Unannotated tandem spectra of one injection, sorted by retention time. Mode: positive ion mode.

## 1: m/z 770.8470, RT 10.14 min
| m/z | rel. int. |
|---|---|
| 135.0082 | 4 |
| 158.9653 | 22 |
| 184.0765 | 10 |
| 216.9225 | 4 |
| 226.9512 | 100 |
| 294.9368 | 11 |
| 298.0260 | 4 |
| 362.9177 | 14 |
| 430.9145 | 6 |

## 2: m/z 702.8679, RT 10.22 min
| m/z | rel. int. |
|---|---|
| 135.0036 | 6 |
| 158.9677 | 24 |
| 184.0752 | 15 |
| 200.9434 | 4 |
| 216.9215 | 5 |
| 226.9515 | 100 |
| 294.9456 | 4 |
| 362.9147 | 6 |

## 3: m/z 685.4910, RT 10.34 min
| m/z | rel. int. |
|---|---|
| 167.0614 | 38 |
| 216.9220 | 18 |
| 225.0438 | 52 |
| 226.0431 | 21 |
| 226.9484 | 17 |
| 239.0928 | 61 |
| 240.1005 | 16 |
| 285.0037 | 25 |
| 299.0639 | 19 |
| 355.0691 | 44 |
| 356.0724 | 18 |
| 357.0537 | 15 |
| 359.0247 | 100 |
| 360.0213 | 21 |
| 361.0292 | 28 |
| 373.0716 | 15 |
| 418.9998 | 14 |
| 429.0589 | 13 |
| 429.0938 | 26 |
| 431.0936 | 13 |
| 617.5079 | 69 |
| 618.5173 | 22 |

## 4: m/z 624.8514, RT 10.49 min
| m/z | rel. int. |
|---|---|
| 158.9659 | 14 |
| 162.0585 | 6 |
| 176.0634 | 6 |
| 216.8870 | 8 |
| 216.9212 | 23 |
| 218.9211 | 9 |
| 226.9538 | 48 |
| 421.2344 | 5 |
| 455.9868 | 10 |
| 475.9929 | 5 |
| 477.9344 | 4 |
| 477.9858 | 12 |
| 539.9618 | 6 |
| 540.0098 | 21 |
| 557.9966 | 7 |
| 559.0291 | 5 |
| 621.8553 | 5 |
| 621.9147 | 10 |
| 622.0325 | 100 |
| 623.0116 | 15 |

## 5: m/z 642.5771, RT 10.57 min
| m/z | rel. int. |
|---|---|
| 121.1021 | 3 |
| 134.9997 | 6 |
| 158.9697 | 3 |
| 162.9811 | 3 |
| 190.0444 | 3 |
| 200.9569 | 3 |
| 222.9753 | 3 |
| 247.0091 | 3 |
| 284.2729 | 5 |
| 311.2681 | 5 |
| 311.2970 | 3 |
| 312.0477 | 3 |
| 312.2931 | 3 |
| 325.1959 | 3 |
| 437.1893 | 4 |
| 438.9225 | 3 |
| 624.5662 | 4 |
| 639.5062 | 2 |
| 639.5597 | 3 |
| 642.5736 | 100 |

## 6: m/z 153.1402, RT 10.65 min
| m/z | rel. int. |
|---|---|
| 96.0760 | 7 |
| 97.0703 | 3 |
| 111.0809 | 3 |
| 111.0977 | 3 |
| 125.0889 | 6 |
| 125.1099 | 7 |
| 138.1093 | 4 |
| 153.1401 | 100 |

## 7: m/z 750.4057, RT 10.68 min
| m/z | rel. int. |
|---|---|
| 135.0042 | 7 |
| 226.9558 | 8 |
| 270.9779 | 11 |
| 616.5662 | 62 |
| 617.5696 | 23 |
| 618.5713 | 5 |
| 709.2498 | 9 |
| 709.3801 | 100 |
| 710.3830 | 45 |
| 711.3761 | 60 |
| 712.3748 | 15 |
| 713.3285 | 5 |

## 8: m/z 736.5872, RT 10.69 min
| m/z | rel. int. |
|---|---|
| 158.9689 | 13 |
| 200.9571 | 5 |
| 226.9500 | 31 |
| 228.9759 | 6 |
| 270.9754 | 12 |
| 668.4179 | 8 |
| 668.5941 | 100 |
| 669.5927 | 53 |
| 670.5217 | 6 |
| 670.5998 | 12 |

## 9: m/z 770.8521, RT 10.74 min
| m/z | rel. int. |
|---|---|
| 158.9623 | 13 |
| 226.9511 | 100 |
| 227.9576 | 7 |
| 294.9302 | 8 |
| 362.9286 | 13 |
| 430.9154 | 12 |
| 642.5758 | 4 |

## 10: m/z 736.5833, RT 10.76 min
| m/z | rel. int. |
|---|---|
| 135.0056 | 10 |
| 158.9655 | 12 |
| 200.9558 | 6 |
| 226.9480 | 38 |
| 243.0679 | 4 |
| 260.9445 | 6 |
| 270.9729 | 14 |
| 325.9095 | 4 |
| 328.8947 | 5 |
| 362.9170 | 6 |
| 668.4913 | 13 |
| 668.5909 | 100 |
| 669.5100 | 7 |
| 669.5989 | 44 |
| 670.6034 | 7 |
| 691.5051 | 7 |

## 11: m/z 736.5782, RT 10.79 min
| m/z | rel. int. |
|---|---|
| 135.0030 | 12 |
| 158.9660 | 11 |
| 162.0415 | 6 |
| 176.0617 | 8 |
| 216.9120 | 8 |
| 226.8557 | 7 |
| 226.9045 | 9 |
| 226.9490 | 42 |
| 260.9396 | 8 |
| 270.9759 | 31 |
| 273.2587 | 6 |
| 274.9339 | 6 |
| 421.2145 | 8 |
| 668.4547 | 11 |
| 668.5913 | 100 |
| 669.5059 | 14 |
| 669.6083 | 51 |
| 670.4813 | 8 |
| 670.5638 | 11 |
| 670.6047 | 7 |
| 670.6400 | 12 |
| 691.5131 | 9 |

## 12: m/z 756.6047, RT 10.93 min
| m/z | rel. int. |
|---|---|
| 135.0030 | 9 |
| 184.0760 | 15 |
| 216.9249 | 7 |
| 226.9587 | 13 |
| 280.9916 | 4 |
| 362.9231 | 5 |
| 619.4153 | 7 |
| 619.4876 | 11 |
| 619.5316 | 33 |
| 620.5157 | 10 |
| 621.5412 | 5 |
| 686.6021 | 7 |
| 688.4920 | 4 |
| 688.6227 | 100 |
| 689.4883 | 4 |
| 689.6215 | 48 |
| 690.6326 | 12 |
| 692.6281 | 7 |

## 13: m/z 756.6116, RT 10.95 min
| m/z | rel. int. |
|---|---|
| 146.9849 | 6 |
| 158.9679 | 11 |
| 184.0731 | 37 |
| 200.9542 | 6 |
| 216.9245 | 6 |
| 226.9244 | 8 |
| 226.9551 | 26 |
| 270.9805 | 9 |
| 362.9066 | 6 |
| 415.1228 | 8 |
| 618.5805 | 8 |
| 619.5240 | 31 |
| 620.5319 | 15 |
| 686.6091 | 6 |
| 688.3962 | 6 |
| 688.4520 | 7 |
| 688.6140 | 100 |
| 689.5080 | 8 |
| 689.6210 | 64 |
| 690.6135 | 8 |
| 692.5886 | 12 |
| 692.6365 | 10 |

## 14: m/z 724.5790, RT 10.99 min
| m/z | rel. int. |
|---|---|
| 135.0068 | 7 |
| 146.9787 | 6 |
| 158.9685 | 6 |
| 216.9257 | 5 |
| 218.9169 | 5 |
| 226.9487 | 16 |
| 244.9603 | 4 |
| 244.9849 | 6 |
| 270.9753 | 13 |
| 294.9493 | 4 |
| 314.9985 | 8 |
| 656.4694 | 9 |
| 656.5920 | 100 |
| 657.4709 | 6 |
| 657.5964 | 40 |
| 658.6041 | 12 |
| 660.5983 | 5 |
| 685.4347 | 16 |
| 686.4168 | 4 |
| 686.4520 | 5 |
| 721.5920 | 5 |
| 722.5372 | 4 |

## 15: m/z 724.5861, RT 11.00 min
| m/z | rel. int. |
|---|---|
| 134.9978 | 12 |
| 158.9613 | 5 |
| 226.9482 | 9 |
| 270.9755 | 10 |
| 656.5882 | 100 |
| 657.6011 | 49 |
| 658.5858 | 13 |
| 660.5984 | 5 |
| 662.6019 | 6 |
| 685.3909 | 5 |
| 685.4399 | 9 |
| 686.4460 | 7 |
| 722.5734 | 4 |

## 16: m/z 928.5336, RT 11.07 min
| m/z | rel. int. |
|---|---|
| 135.0052 | 7 |
| 158.9678 | 35 |
| 200.9484 | 4 |
| 218.9234 | 4 |
| 226.9507 | 100 |
| 227.9610 | 9 |
| 270.9699 | 9 |
| 294.9417 | 5 |
| 315.0066 | 6 |
| 353.2339 | 4 |
| 362.9296 | 7 |
| 430.9094 | 8 |
| 656.5335 | 5 |
| 656.5966 | 15 |
| 657.5923 | 4 |

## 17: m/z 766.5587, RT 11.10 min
| m/z | rel. int. |
|---|---|
| 134.9938 | 6 |
| 135.0124 | 11 |
| 158.9598 | 4 |
| 226.9045 | 6 |
| 226.9511 | 59 |
| 258.9162 | 5 |
| 270.9908 | 7 |
| 294.9417 | 5 |
| 362.9355 | 9 |
| 421.2429 | 5 |
| 430.9146 | 12 |
| 440.2768 | 5 |
| 494.2935 | 9 |
| 630.5780 | 100 |
| 631.5168 | 13 |
| 631.5800 | 27 |
| 632.5558 | 11 |
| 657.6139 | 5 |
| 763.1745 | 9 |
| 763.2297 | 7 |
| 764.1822 | 13 |
| 765.0215 | 9 |

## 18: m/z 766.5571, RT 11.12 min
| m/z | rel. int. |
|---|---|
| 135.0048 | 8 |
| 146.9872 | 8 |
| 158.9660 | 24 |
| 226.8895 | 8 |
| 226.9523 | 86 |
| 270.9760 | 7 |
| 283.2703 | 6 |
| 294.9372 | 11 |
| 362.9221 | 16 |
| 420.8573 | 5 |
| 429.0159 | 8 |
| 430.9070 | 7 |
| 494.2891 | 9 |
| 503.9011 | 5 |
| 528.8757 | 5 |
| 630.5723 | 100 |
| 631.5241 | 8 |
| 631.5826 | 31 |
| 632.5899 | 14 |
| 763.1638 | 17 |
| 763.8839 | 5 |
| 764.1833 | 17 |

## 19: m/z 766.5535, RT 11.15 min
| m/z | rel. int. |
|---|---|
| 135.0056 | 5 |
| 146.9842 | 6 |
| 158.9636 | 27 |
| 184.0770 | 9 |
| 216.9205 | 4 |
| 226.9508 | 100 |
| 227.9464 | 5 |
| 228.0215 | 4 |
| 270.9544 | 5 |
| 270.9755 | 9 |
| 294.9494 | 6 |
| 329.2406 | 8 |
| 362.9241 | 16 |
| 369.3209 | 5 |
| 399.2043 | 7 |
| 430.9031 | 12 |
| 629.5421 | 8 |
| 630.5776 | 52 |
| 631.5771 | 21 |
| 632.5815 | 12 |
| 763.1638 | 11 |
| 764.1723 | 16 |

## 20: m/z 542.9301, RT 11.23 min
| m/z | rel. int. |
|---|---|
| 132.9860 | 6 |
| 134.0205 | 6 |
| 135.0053 | 100 |
| 200.9560 | 32 |
| 202.9856 | 7 |
| 256.2693 | 8 |
| 268.9692 | 5 |
| 270.9828 | 20 |
| 274.0538 | 5 |
| 341.0562 | 5 |
| 503.3590 | 5 |
| 540.5388 | 5 |

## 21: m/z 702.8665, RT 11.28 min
| m/z | rel. int. |
|---|---|
| 158.9653 | 33 |
| 226.9517 | 100 |
| 227.9540 | 5 |
| 294.9373 | 12 |
| 362.9227 | 12 |
| 430.8992 | 5 |

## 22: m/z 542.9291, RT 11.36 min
| m/z | rel. int. |
|---|---|
| 134.0175 | 8 |
| 134.9758 | 12 |
| 135.0046 | 100 |
| 136.0114 | 17 |
| 159.0067 | 5 |
| 200.9515 | 29 |
| 204.9629 | 6 |
| 226.9575 | 8 |
| 269.9991 | 5 |
| 270.9440 | 9 |
| 270.9763 | 9 |
| 312.3028 | 6 |
| 325.2404 | 5 |
| 336.9257 | 6 |
| 540.5495 | 7 |

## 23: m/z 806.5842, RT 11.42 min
| m/z | rel. int. |
|---|---|
| 146.9836 | 21 |
| 226.9526 | 8 |
| 627.5126 | 5 |
| 670.5059 | 11 |
| 670.6085 | 100 |
| 671.5171 | 7 |
| 671.6182 | 55 |
| 672.6140 | 11 |
| 751.5292 | 7 |

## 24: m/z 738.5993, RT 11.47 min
| m/z | rel. int. |
|---|---|
| 670.6097 | 100 |
| 671.6139 | 53 |
| 672.6241 | 11 |

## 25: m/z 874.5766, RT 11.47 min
| m/z | rel. int. |
|---|---|
| 146.9851 | 4 |
| 158.9674 | 99 |
| 159.9685 | 5 |
| 226.9528 | 100 |
| 670.6138 | 35 |
| 671.6168 | 14 |

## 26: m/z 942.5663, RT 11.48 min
| m/z | rel. int. |
|---|---|
| 158.9655 | 28 |
| 226.9531 | 100 |
| 294.9382 | 13 |
| 670.6143 | 16 |
| 671.6077 | 7 |

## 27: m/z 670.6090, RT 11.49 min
| m/z | rel. int. |
|---|---|
| 670.6076 | 100 |

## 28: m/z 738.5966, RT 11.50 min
| m/z | rel. int. |
|---|---|
| 670.6085 | 100 |
| 671.6110 | 45 |
| 672.6194 | 11 |

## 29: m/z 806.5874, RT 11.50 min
| m/z | rel. int. |
|---|---|
| 670.6059 | 100 |
| 671.6110 | 45 |
| 672.6174 | 11 |

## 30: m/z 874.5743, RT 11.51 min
| m/z | rel. int. |
|---|---|
| 146.9847 | 6 |
| 158.9658 | 100 |
| 226.9521 | 91 |
| 227.9569 | 4 |
| 670.6113 | 29 |
| 671.6069 | 16 |
| 672.6137 | 4 |
| 810.5939 | 7 |

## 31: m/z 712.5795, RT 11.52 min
| m/z | rel. int. |
|---|---|
| 644.4737 | 6 |
| 644.5917 | 100 |
| 645.5914 | 46 |
| 646.5997 | 12 |

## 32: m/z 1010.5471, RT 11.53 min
| m/z | rel. int. |
|---|---|
| 158.9654 | 30 |
| 226.9510 | 100 |
| 294.9328 | 14 |
| 362.9276 | 5 |
| 670.6041 | 8 |
| 671.6025 | 5 |

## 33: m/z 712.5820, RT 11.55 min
| m/z | rel. int. |
|---|---|
| 644.4297 | 4 |
| 644.5959 | 100 |
| 645.5985 | 45 |
| 646.6005 | 11 |

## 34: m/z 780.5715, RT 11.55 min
| m/z | rel. int. |
|---|---|
| 644.5969 | 100 |
| 645.5904 | 44 |
| 646.6008 | 11 |

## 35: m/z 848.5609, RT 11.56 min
| m/z | rel. int. |
|---|---|
| 158.9654 | 100 |
| 159.9758 | 7 |
| 226.9528 | 96 |
| 228.9590 | 5 |
| 644.5975 | 41 |
| 645.4966 | 4 |
| 645.6044 | 22 |
| 646.5899 | 7 |

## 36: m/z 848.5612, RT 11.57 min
| m/z | rel. int. |
|---|---|
| 158.9641 | 100 |
| 226.9526 | 98 |
| 227.9557 | 6 |
| 644.5419 | 10 |
| 644.5947 | 35 |
| 645.5863 | 18 |
| 646.6074 | 6 |

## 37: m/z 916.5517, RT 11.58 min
| m/z | rel. int. |
|---|---|
| 158.9649 | 36 |
| 226.9519 | 100 |
| 294.9301 | 9 |
| 644.6065 | 16 |
| 645.6042 | 8 |

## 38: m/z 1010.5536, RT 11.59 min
| m/z | rel. int. |
|---|---|
| 158.9662 | 34 |
| 226.9513 | 100 |
| 227.9565 | 10 |
| 294.9493 | 6 |
| 362.9229 | 5 |
| 670.6082 | 6 |
| 671.5886 | 4 |
| 671.6252 | 5 |

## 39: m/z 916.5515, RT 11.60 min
| m/z | rel. int. |
|---|---|
| 158.9659 | 32 |
| 226.9518 | 100 |
| 227.9551 | 4 |
| 294.9429 | 12 |
| 644.5947 | 13 |
| 645.5787 | 5 |

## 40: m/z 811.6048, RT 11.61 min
| m/z | rel. int. |
|---|---|
| 146.9833 | 100 |
| 164.9925 | 7 |
| 184.0783 | 8 |
| 191.0315 | 8 |
| 226.9534 | 10 |
| 265.2561 | 5 |
| 270.9778 | 14 |
| 467.2484 | 7 |
| 468.2605 | 6 |
| 604.5466 | 6 |
| 605.5521 | 12 |
| 606.5428 | 8 |
| 627.5282 | 37 |
| 628.4958 | 13 |
| 629.5201 | 9 |
| 671.6094 | 39 |
| 672.6248 | 21 |
| 674.6034 | 7 |
| 676.6387 | 7 |
| 751.5231 | 24 |
| 752.5213 | 18 |
| 811.6033 | 12 |

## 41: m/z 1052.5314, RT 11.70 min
| m/z | rel. int. |
|---|---|
| 158.9639 | 12 |
| 226.9518 | 100 |
| 294.9388 | 15 |
| 362.9240 | 12 |
| 644.5820 | 4 |

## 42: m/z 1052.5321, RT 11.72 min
| m/z | rel. int. |
|---|---|
| 158.9364 | 5 |
| 158.9652 | 19 |
| 226.9515 | 100 |
| 227.9556 | 7 |
| 270.9778 | 5 |
| 294.9363 | 20 |
| 362.9229 | 20 |
| 430.9185 | 8 |
| 645.6106 | 4 |

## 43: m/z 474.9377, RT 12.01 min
| m/z | rel. int. |
|---|---|
| 134.0185 | 4 |
| 135.0048 | 100 |
| 158.9651 | 4 |
| 176.9620 | 4 |
| 200.9529 | 16 |
| 202.9875 | 6 |
| 270.9629 | 13 |
| 311.0149 | 5 |
| 340.1041 | 6 |
| 473.3375 | 11 |

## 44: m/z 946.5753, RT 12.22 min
| m/z | rel. int. |
|---|---|
| 146.9829 | 87 |
| 158.9636 | 31 |
| 164.9952 | 11 |
| 200.9526 | 60 |
| 226.9500 | 67 |
| 336.9263 | 61 |
| 362.9066 | 15 |
| 404.9150 | 37 |
| 430.9180 | 14 |
| 472.8952 | 47 |
| 526.2387 | 11 |
| 540.8926 | 20 |
| 608.8641 | 12 |
| 627.5357 | 53 |
| 628.5381 | 22 |
| 751.5233 | 53 |
| 752.5405 | 27 |
| 807.5012 | 13 |
| 809.5524 | 11 |
| 810.5966 | 100 |
| 811.5927 | 63 |
| 812.5908 | 25 |

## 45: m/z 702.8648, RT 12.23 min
| m/z | rel. int. |
|---|---|
| 158.9660 | 23 |
| 184.0736 | 15 |
| 226.9518 | 100 |
| 362.9243 | 9 |

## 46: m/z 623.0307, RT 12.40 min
| m/z | rel. int. |
|---|---|
| 268.9900 | 5 |
| 289.9436 | 12 |
| 311.9362 | 6 |
| 329.9584 | 5 |
| 331.9579 | 11 |
| 333.9522 | 5 |
| 351.9571 | 6 |
| 353.9576 | 8 |
| 373.9681 | 7 |
| 391.9679 | 6 |
| 393.9724 | 19 |
| 395.9545 | 5 |
| 413.9736 | 14 |
| 415.9690 | 14 |
| 455.9939 | 20 |
| 475.9880 | 22 |
| 477.9916 | 27 |
| 478.9741 | 8 |
| 540.0030 | 100 |
| 541.0120 | 8 |
| 558.0143 | 25 |
| 623.0289 | 82 |

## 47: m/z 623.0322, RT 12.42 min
| m/z | rel. int. |
|---|---|
| 204.9738 | 4 |
| 289.9470 | 10 |
| 290.9214 | 4 |
| 291.9351 | 7 |
| 329.9582 | 5 |
| 331.9538 | 10 |
| 351.9526 | 5 |
| 353.9500 | 6 |
| 393.9672 | 22 |
| 395.9739 | 5 |
| 413.9742 | 10 |
| 415.9729 | 10 |
| 455.9826 | 19 |
| 457.9912 | 5 |
| 475.9894 | 19 |
| 477.9914 | 34 |
| 478.9879 | 6 |
| 540.0060 | 100 |
| 541.0037 | 14 |
| 558.0134 | 34 |
| 623.0343 | 86 |

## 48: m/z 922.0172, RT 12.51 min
| m/z | rel. int. |
|---|---|
| 184.0625 | 5 |
| 185.9442 | 5 |
| 226.9597 | 6 |
| 288.9291 | 5 |
| 301.1277 | 26 |
| 559.4217 | 6 |
| 721.3256 | 5 |
| 765.1713 | 6 |
| 922.0160 | 100 |

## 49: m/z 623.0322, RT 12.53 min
| m/z | rel. int. |
|---|---|
| 125.9943 | 6 |
| 204.9731 | 5 |
| 269.9385 | 5 |
| 289.9444 | 8 |
| 290.9292 | 6 |
| 291.9415 | 5 |
| 329.9621 | 5 |
| 331.9513 | 11 |
| 351.9594 | 13 |
| 353.9539 | 7 |
| 373.9672 | 5 |
| 393.9703 | 24 |
| 413.9762 | 13 |
| 415.9702 | 12 |
| 455.9835 | 17 |
| 457.9799 | 8 |
| 475.9947 | 26 |
| 477.9915 | 42 |
| 540.0068 | 88 |
| 541.0101 | 19 |
| 558.0143 | 32 |
| 623.0342 | 100 |

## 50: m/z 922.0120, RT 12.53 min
| m/z | rel. int. |
|---|---|
| 266.8967 | 5 |
| 301.1424 | 25 |
| 302.1417 | 7 |
| 303.1399 | 9 |
| 532.7674 | 5 |
| 546.6401 | 5 |
| 622.0355 | 14 |
| 644.0074 | 6 |
| 716.6744 | 5 |
| 753.9595 | 4 |
| 801.6218 | 5 |
| 812.3920 | 7 |
| 826.0292 | 6 |
| 880.6599 | 6 |
| 922.0132 | 100 |

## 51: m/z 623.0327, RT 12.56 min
| m/z | rel. int. |
|---|---|
| 269.9378 | 4 |
| 287.9410 | 4 |
| 289.9418 | 6 |
| 290.9337 | 4 |
| 329.9573 | 4 |
| 331.9549 | 11 |
| 351.9641 | 8 |
| 353.9553 | 6 |
| 373.9616 | 4 |
| 393.9691 | 22 |
| 395.9583 | 5 |
| 413.9768 | 18 |
| 415.9707 | 18 |
| 455.9825 | 23 |
| 457.9827 | 7 |
| 475.9931 | 26 |
| 477.9880 | 40 |
| 478.9865 | 5 |
| 540.0061 | 93 |
| 541.0113 | 13 |
| 558.0147 | 34 |
| 623.0332 | 100 |

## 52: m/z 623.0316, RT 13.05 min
| m/z | rel. int. |
|---|---|
| 289.9428 | 7 |
| 311.9458 | 5 |
| 331.9510 | 12 |
| 333.9489 | 4 |
| 351.9625 | 10 |
| 353.9574 | 4 |
| 373.9648 | 4 |
| 393.9692 | 21 |
| 413.9751 | 18 |
| 415.9716 | 13 |
| 455.9865 | 22 |
| 457.9863 | 7 |
| 475.9928 | 23 |
| 477.9901 | 38 |
| 478.9900 | 6 |
| 540.0065 | 98 |
| 541.0098 | 12 |
| 558.0157 | 33 |
| 559.0245 | 4 |
| 623.0323 | 100 |

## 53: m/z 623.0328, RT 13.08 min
| m/z | rel. int. |
|---|---|
| 287.9469 | 7 |
| 289.9436 | 8 |
| 290.9318 | 6 |
| 291.9417 | 5 |
| 331.9544 | 14 |
| 333.9508 | 5 |
| 351.9608 | 11 |
| 353.9507 | 4 |
| 393.9714 | 19 |
| 395.9666 | 5 |
| 413.9760 | 17 |
| 415.9707 | 12 |
| 455.9879 | 19 |
| 457.9841 | 7 |
| 475.9932 | 27 |
| 477.9894 | 37 |
| 478.9853 | 5 |
| 540.0056 | 100 |
| 541.0086 | 14 |
| 558.0171 | 35 |
| 559.0194 | 4 |
| 623.0312 | 100 |

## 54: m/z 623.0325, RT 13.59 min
| m/z | rel. int. |
|---|---|
| 245.9350 | 4 |
| 287.9477 | 4 |
| 289.9453 | 8 |
| 290.9308 | 5 |
| 331.9544 | 12 |
| 351.9626 | 10 |
| 352.9439 | 4 |
| 353.9524 | 5 |
| 373.9656 | 4 |
| 393.9699 | 26 |
| 395.9650 | 5 |
| 413.9762 | 16 |
| 415.9698 | 14 |
| 455.9868 | 21 |
| 457.9850 | 8 |
| 475.9934 | 22 |
| 477.9904 | 40 |
| 478.9883 | 5 |
| 540.0058 | 100 |
| 541.0121 | 13 |
| 558.0159 | 35 |
| 623.0311 | 93 |

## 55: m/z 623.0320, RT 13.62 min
| m/z | rel. int. |
|---|---|
| 125.9931 | 4 |
| 287.9471 | 5 |
| 289.9432 | 7 |
| 291.9436 | 5 |
| 311.9467 | 4 |
| 331.9520 | 12 |
| 333.9487 | 4 |
| 351.9636 | 9 |
| 353.9579 | 6 |
| 373.9634 | 4 |
| 393.9702 | 20 |
| 413.9789 | 13 |
| 415.9737 | 15 |
| 455.9879 | 20 |
| 457.9834 | 6 |
| 475.9927 | 22 |
| 477.9892 | 37 |
| 478.9909 | 6 |
| 540.0053 | 100 |
| 541.0100 | 10 |
| 558.0168 | 33 |
| 623.0312 | 87 |

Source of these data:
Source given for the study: animalia
Instrument: maXis
Preparation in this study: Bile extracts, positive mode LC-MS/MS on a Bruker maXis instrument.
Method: positive mode LC-MS/MS, maXis
Material: bile
Study: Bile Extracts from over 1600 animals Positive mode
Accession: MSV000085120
